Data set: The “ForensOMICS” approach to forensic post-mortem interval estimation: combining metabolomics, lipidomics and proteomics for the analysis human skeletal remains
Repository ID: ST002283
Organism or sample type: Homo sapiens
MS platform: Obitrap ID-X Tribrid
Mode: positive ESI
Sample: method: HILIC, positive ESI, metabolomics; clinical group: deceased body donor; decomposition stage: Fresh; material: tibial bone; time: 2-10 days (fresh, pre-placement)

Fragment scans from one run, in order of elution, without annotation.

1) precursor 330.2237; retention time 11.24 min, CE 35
| m/z | rel. int. |
|---|---|
| 62.9624 | 16 |
| 72.0802 | 19 |
| 94.0423 | 17 |
| 98.9837 | 43 |
| 115.0862 | 21 |
| 129.1017 | 37 |
| 278.0067 | 18 |
| 330.2239 | 100 |

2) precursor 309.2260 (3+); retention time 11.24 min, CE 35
| m/z | rel. int. |
|---|---|
| 147.3274 | 57 |
| 147.3463 | 54 |
| 147.3553 | 88 |
| 147.3646 | 92 |
| 147.3743 | 64 |
| 173.4628 | 100 |
| 284.5661 | 53 |
| 299.3251 | 53 |
| 469.9750 | 52 |
| 498.2628 | 52 |

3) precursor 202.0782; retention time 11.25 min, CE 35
| m/z | rel. int. |
|---|---|
| 102.0908 | 4 |
| 148.9751 | 3 |
| 202.0769 | 100 |

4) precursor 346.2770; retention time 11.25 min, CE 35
| m/z | rel. int. |
|---|---|
| 75.0257 | 100 |
| 93.0362 | 55 |
| 101.1050 | 20 |
| 117.0725 | 37 |
| 126.8934 | 20 |
| 159.1548 | 20 |
| 166.9803 | 21 |
| 167.0308 | 22 |
| 271.7422 | 20 |
| 304.2290 | 73 |

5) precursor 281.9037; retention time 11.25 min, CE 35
| m/z | rel. int. |
|---|---|
| 73.0184 | 88 |
| 73.0281 | 85 |
| 74.0650 | 91 |
| 90.9759 | 100 |
| 102.8832 | 77 |
| 137.8493 | 91 |

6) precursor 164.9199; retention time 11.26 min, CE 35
| m/z | rel. int. |
|---|---|
| 52.0804 | 91 |
| 85.9227 | 88 |
| 99.9567 | 85 |
| 108.0042 | 100 |

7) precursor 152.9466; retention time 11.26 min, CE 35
| m/z | rel. int. |
|---|---|
| 63.0761 | 100 |
| 71.9819 | 87 |
| 143.1268 | 74 |
| 150.0780 | 93 |

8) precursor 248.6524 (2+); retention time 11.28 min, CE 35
| m/z | rel. int. |
|---|---|
| 70.0647 | 100 |
| 90.9177 | 11 |
| 126.4145 | 12 |
| 173.4597 | 44 |
| 206.6911 | 11 |
| 210.1290 | 10 |
| 346.5697 | 10 |
| 372.5082 | 10 |
| 399.2450 | 20 |
| 416.0272 | 11 |

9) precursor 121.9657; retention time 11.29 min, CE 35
| m/z | rel. int. |
|---|---|
| 83.0779 | 71 |
| 94.0647 | 100 |

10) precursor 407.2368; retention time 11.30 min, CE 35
| m/z | rel. int. |
|---|---|
| 90.9763 | 31 |
| 125.1013 | 27 |
| 197.0054 | 25 |
| 204.9743 | 24 |
| 208.1533 | 26 |
| 222.0732 | 29 |
| 305.1991 | 29 |
| 326.7758 | 28 |
| 407.2377 | 100 |

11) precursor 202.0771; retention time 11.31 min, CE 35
| m/z | rel. int. |
|---|---|
| 66.8804 | 3 |
| 129.0119 | 4 |
| 136.1330 | 4 |
| 194.7886 | 3 |
| 195.8573 | 4 |
| 202.0769 | 100 |

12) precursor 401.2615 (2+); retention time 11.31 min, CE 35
| m/z | rel. int. |
|---|---|
| 89.0594 | 71 |
| 147.3504 | 71 |
| 147.3600 | 100 |
| 147.3701 | 77 |
| 147.3799 | 72 |
| 173.4629 | 85 |
| 180.5794 | 65 |
| 217.6292 | 59 |
| 438.4744 | 63 |
| 517.7834 | 70 |

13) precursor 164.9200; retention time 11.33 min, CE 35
| m/z | rel. int. |
|---|---|
| 50.2327 | 84 |
| 65.9063 | 92 |
| 71.5835 | 85 |
| 76.3079 | 86 |
| 78.4361 | 84 |
| 82.2397 | 88 |
| 107.5639 | 100 |
| 136.1554 | 88 |
| 139.1989 | 87 |
| 142.4103 | 88 |

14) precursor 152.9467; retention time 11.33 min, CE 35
| m/z | rel. int. |
|---|---|
| 55.8878 | 80 |
| 63.2951 | 88 |
| 64.8857 | 73 |
| 69.9091 | 72 |
| 105.8368 | 75 |
| 108.0440 | 100 |
| 108.1639 | 81 |
| 114.3039 | 84 |
| 115.2846 | 78 |
| 135.5467 | 79 |

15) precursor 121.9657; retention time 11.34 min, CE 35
| m/z | rel. int. |
|---|---|
| 56.5248 | 81 |
| 56.8377 | 79 |
| 59.4936 | 88 |
| 63.2569 | 100 |
| 68.1898 | 100 |
| 85.3577 | 99 |
| 86.4855 | 80 |
| 112.4481 | 94 |
| 116.2544 | 84 |
| 118.2055 | 95 |

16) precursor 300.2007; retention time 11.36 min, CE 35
| m/z | rel. int. |
|---|---|
| 70.0646 | 68 |
| 85.8671 | 50 |
| 86.0595 | 94 |
| 90.9382 | 44 |
| 164.9199 | 100 |

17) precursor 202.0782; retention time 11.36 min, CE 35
| m/z | rel. int. |
|---|---|
| 102.0906 | 3 |
| 190.1431 | 4 |
| 202.0768 | 100 |

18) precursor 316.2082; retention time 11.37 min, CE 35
| m/z | rel. int. |
|---|---|
| 61.0043 | 24 |
| 70.0647 | 24 |
| 115.0859 | 25 |
| 144.8163 | 27 |
| 149.0667 | 22 |
| 248.8997 | 29 |
| 256.0211 | 23 |
| 265.7575 | 25 |
| 316.2079 | 100 |

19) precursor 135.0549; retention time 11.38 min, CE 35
| m/z | rel. int. |
|---|---|
| 60.0238 | 24 |
| 80.0490 | 78 |
| 99.0828 | 23 |
| 102.8899 | 21 |
| 107.0599 | 70 |
| 135.0546 | 100 |

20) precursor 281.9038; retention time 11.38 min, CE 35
| m/z | rel. int. |
|---|---|
| 87.0439 | 49 |
| 90.9761 | 100 |
| 92.0774 | 50 |
| 98.1281 | 48 |

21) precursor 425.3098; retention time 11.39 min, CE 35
| m/z | rel. int. |
|---|---|
| 78.0584 | 61 |
| 90.9760 | 100 |
| 95.0461 | 59 |
| 100.9470 | 55 |
| 136.0749 | 64 |
| 235.0817 | 92 |
| 310.7743 | 56 |
| 407.0093 | 61 |

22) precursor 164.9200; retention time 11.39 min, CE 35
| m/z | rel. int. |
|---|---|
| 58.3975 | 83 |
| 64.9256 | 84 |
| 67.8112 | 81 |
| 68.5017 | 85 |
| 71.2324 | 79 |
| 75.2807 | 81 |
| 81.6959 | 85 |
| 99.1521 | 83 |
| 103.5904 | 89 |
| 147.5046 | 100 |

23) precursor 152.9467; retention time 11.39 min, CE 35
| m/z | rel. int. |
|---|---|
| 69.9367 | 83 |
| 84.8928 | 100 |
| 90.0487 | 79 |
| 108.0436 | 80 |
| 122.0747 | 79 |
| 125.0705 | 94 |
| 130.0157 | 83 |

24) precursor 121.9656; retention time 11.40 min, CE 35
| m/z | rel. int. |
|---|---|
| 52.0781 | 82 |
| 66.0299 | 97 |
| 80.0491 | 92 |
| 84.0474 | 100 |

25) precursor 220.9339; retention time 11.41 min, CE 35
| m/z | rel. int. |
|---|---|
| 58.0649 | 42 |
| 65.0408 | 19 |
| 90.9762 | 100 |
| 110.9352 | 21 |
| 114.0305 | 23 |
| 189.2302 | 24 |
| 197.1746 | 21 |

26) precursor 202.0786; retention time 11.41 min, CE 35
| m/z | rel. int. |
|---|---|
| 52.0691 | 4 |
| 65.9005 | 5 |
| 74.9792 | 4 |
| 83.0248 | 4 |
| 102.0910 | 4 |
| 202.0769 | 100 |

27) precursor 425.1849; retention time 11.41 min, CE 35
| m/z | rel. int. |
|---|---|
| 90.9761 | 78 |
| 106.1249 | 55 |
| 116.0747 | 52 |
| 162.0681 | 47 |
| 235.0813 | 86 |
| 343.6527 | 56 |
| 349.2596 | 49 |
| 370.8474 | 57 |
| 393.6739 | 52 |
| 425.1852 | 100 |

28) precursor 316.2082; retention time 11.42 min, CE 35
| m/z | rel. int. |
|---|---|
| 59.9310 | 58 |
| 81.0146 | 76 |
| 121.0874 | 62 |
| 244.9530 | 63 |
| 252.8718 | 59 |
| 316.2082 | 100 |

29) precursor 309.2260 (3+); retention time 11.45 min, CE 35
| m/z | rel. int. |
|---|---|
| 173.4594 | 100 |
| 174.4222 | 17 |
| 208.4545 | 17 |
| 212.1794 | 18 |
| 212.2755 | 18 |
| 257.8752 | 18 |
| 274.6122 | 18 |
| 570.2662 | 19 |
| 590.7961 | 18 |
| 834.8500 | 20 |

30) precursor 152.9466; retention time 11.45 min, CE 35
| m/z | rel. int. |
|---|---|
| 62.0498 | 91 |
| 77.1063 | 83 |
| 77.9200 | 84 |
| 83.9473 | 94 |
| 96.0333 | 89 |
| 106.9899 | 87 |
| 130.0419 | 97 |
| 134.8665 | 100 |
